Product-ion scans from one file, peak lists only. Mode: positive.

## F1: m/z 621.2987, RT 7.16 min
m/z  height
283.0131  100
336.2769  2
339.2829  34
359.2620  3
361.2534  5
441.2150  3

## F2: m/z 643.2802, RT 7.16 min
m/z  height
269.2220  17
283.0150  100
295.2309  17
347.2975  17
361.2716  20
370.9714  17
457.2294  17
538.9464  17
558.2213  17
580.2075  40
586.4989  17

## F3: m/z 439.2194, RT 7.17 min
m/z  height
79.0547  21
104.1044  50
175.0034  21
184.0733  100

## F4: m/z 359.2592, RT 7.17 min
m/z  height
46.0679  43
59.0593  49
79.0472  49
81.0729  100
91.0536  49
100.1103  43
117.0664  49
127.1029  49
154.0912  43
301.1561  43
341.1017  49

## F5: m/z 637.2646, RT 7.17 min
m/z  height
45.0350  1
167.0496  3
167.0587  8
174.1376  3
198.1469  2
202.1675  3
225.1624  1
266.0850  1
268.2126  7
286.2311  2
298.9907  5
359.2588  27
360.2485  15
360.2592  100
457.1964  7
493.2296  3
619.2986  1

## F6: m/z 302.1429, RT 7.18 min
m/z  height
59.0608  100
62.0570  1
95.0839  2
102.0855  1
102.0926  2
112.0484  44
123.1093  1
172.9379  1

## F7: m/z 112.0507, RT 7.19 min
m/z  height
40.0153  9
52.0110  9
56.0468  8
68.0129  35
82.0482  18
94.0314  9
94.0423  35
95.0216  100
112.0490  18

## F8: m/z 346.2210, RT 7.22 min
m/z  height
77.0397  1
95.0859  1
98.9837  100
145.0531  1
174.9922  4
176.9870  4
206.1058  8
209.1375  1
218.1542  2
223.0795  2
246.1304  43
346.2164  23

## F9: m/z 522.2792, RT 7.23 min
m/z  height
60.0454  2
83.0858  3
88.0365  22
91.0522  2
95.0859  2
106.0513  19
107.0866  2
109.0992  2
123.1162  2
133.1039  2
155.0031  2
155.0118  10
165.1642  2
173.0142  2
173.0197  7
242.0411  3
245.2223  3
260.0562  2
263.2328  17
336.2176  2
337.2343  2
337.2704  100
350.2632  4

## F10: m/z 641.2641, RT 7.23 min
m/z  height
283.0224  9
286.9912  40
461.1675  2
461.2067  6
641.2660  100

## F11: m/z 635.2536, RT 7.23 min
m/z  height
262.1484  4
298.9959  13
319.1907  4
337.2782  22
445.2933  4
455.1568  13
455.2017  48
473.1827  4
491.1762  4
533.9666  4
607.2491  4
635.2453  100

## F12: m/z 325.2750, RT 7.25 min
m/z  height
47.0614  17
59.0592  100
84.0796  20
123.0834  20
158.1183  17
279.0926  20
